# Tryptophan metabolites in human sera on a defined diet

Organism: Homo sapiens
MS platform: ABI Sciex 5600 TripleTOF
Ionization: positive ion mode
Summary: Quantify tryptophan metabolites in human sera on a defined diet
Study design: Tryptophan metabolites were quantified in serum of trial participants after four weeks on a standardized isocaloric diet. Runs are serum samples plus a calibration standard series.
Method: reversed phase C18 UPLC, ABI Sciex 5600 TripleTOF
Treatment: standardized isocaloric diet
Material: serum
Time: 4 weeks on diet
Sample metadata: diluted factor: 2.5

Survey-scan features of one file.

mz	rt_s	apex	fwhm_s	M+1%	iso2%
189.026	131	2.7e2	14	-	-
173.095	131	2.7e2	16	-	-
123.067	131	1.7e2	18	-	-
247.142	131	1.4e2	9	-	-
169.211	131	9.9e1	21	-	-
371.356	131	7.4e1	32	-	-
224.092	131	5.6e1	28	-	-
129.029	131	4.9e1	32	-	-
97.109	131	4.5e1	64	-	-
165.583	136	4.6e2	7	-	-
79.060	136	4.6e2	7	-	-
91.061	136	4.5e2	9	-	-
77.044	136	4.1e2	7	-	-
93.077	136	3.2e2	11	-	-
105.078	136	2.2e2	14	-	-
118.075	136	1.4e2	11	-	-
221.036	136	5.8e1	9	-	-
122.071	136	5.7e1	14	-	-
123.128	136	4.7e1	78	-	-
182.083	136	4.5e1	23	-	-
69.019	136	3.9e1	21	-	-
149.949	138	3.2e1	28	-	-
139.052	140	5.0e1	28	-	-
183.131	143	3.7e2	9	-	-
169.064	143	1.5e2	7	-	-
141.067	143	1.1e2	16	-	-
116.081	143	1.0e2	23	-	-
132.113	143	7.6e1	60	-	-
247.155	145	6.2e2	14	-	-
139.088	145	1.8e2	21	-	-
101.067	145	1.7e2	9	-	-
155.097	145	1.3e2	55	-	-
211.079	145	1.2e2	11	-	-
218.009	145	9.8e1	9	-	-
200.111	145	9.1e1	14	-	-
258.914	145	8.2e1	16	-	-
162.127	145	5.7e1	21	-	-
194.102	145	5.5e1	21	-	-
237.889	145	5.2e1	21	-	-
199.193	145	4.8e1	16	-	-
215.994	145	4.8e1	18	-	-
88.082	145	4.1e1	23	-	-
243.109	147	2.8e2	25	-	-
151.076	147	1.8e2	14	-	-
230.125	147	1.2e2	23	-	-
384.341	147	1.1e2	21	-	-
182.978	147	7.7e1	30	-	-
193.141	147	7.6e1	80	-	-
171.013	147	6.9e1	37	-	-
268.131	147	5.3e1	18	-	-
185.147	147	4.2e1	23	-	-
121.111	147	4.2e1	32	-	-
137.110	147	4.1e1	18	-	-
262.066	150	6.5e2	9	-	-
130.096	150	1.0e2	30	-	-
293.888	150	7.9e1	44	-	-
174.129	150	5.7e1	37	-	-
165.078	150	5.1e1	18	-	-
109.037	150	4.3e1	34	-	-
281.083	150	4.1e1	21	-	-
100.940	150	3.6e1	14	-	-
203.161	150	3.2e1	14	-	-
132.078	152	1.6e2	14	-	-
181.116	152	1.2e2	18	-	-
101.947	152	1.0e2	21	-	-
115.097	152	8.4e1	9	-	-
148.109	152	7.8e1	11	-	-
105.963	152	7.3e1	28	-	-
107.094	152	6.3e1	51	-	-
97.072	152	4.3e1	18	-	-
75.049	154	6.2e1	53	-	-
135.090	154	4.0e1	21	-	-
185.099	157	4.7e2	9	-	-
195.140	157	1.9e2	34	-	-
198.097	157	1.5e2	21	-	-
173.145	157	1.3e2	16	-	-
151.125	157	1.2e2	34	-	-
250.062	157	1.2e2	18	-	-
163.090	157	1.1e2	14	-	-
162.013	157	9.5e1	16	-	-
160.978	157	8.1e1	30	-	-
143.947	157	7.6e1	23	-	-
369.354	157	7.1e1	25	-	-
253.206	157	6.7e1	23	-	-
155.121	157	5.9e1	16	-	-
131.130	157	5.8e1	34	-	-
211.128	159	3.7e2	9	-	-
197.112	159	6.5e1	23	-	-
116.982	159	5.2e1	18	-	-
138.993	159	4.1e1	23	-	-
218.010	161	2.4e2	16	-	-
103.964	161	1.4e2	14	-	-
146.131	161	1.1e2	14	-	-
147.127	161	9.0e1	28	-	-
174.131	161	8.2e1	11	-	-
213.944	161	8.2e1	18	-	-
255.257	161	7.0e1	21	-	-
68.999	161	3.4e1	21	-	-
169.113	163	5.6e2	9	-	-
383.336	163	1.5e2	16	-	-
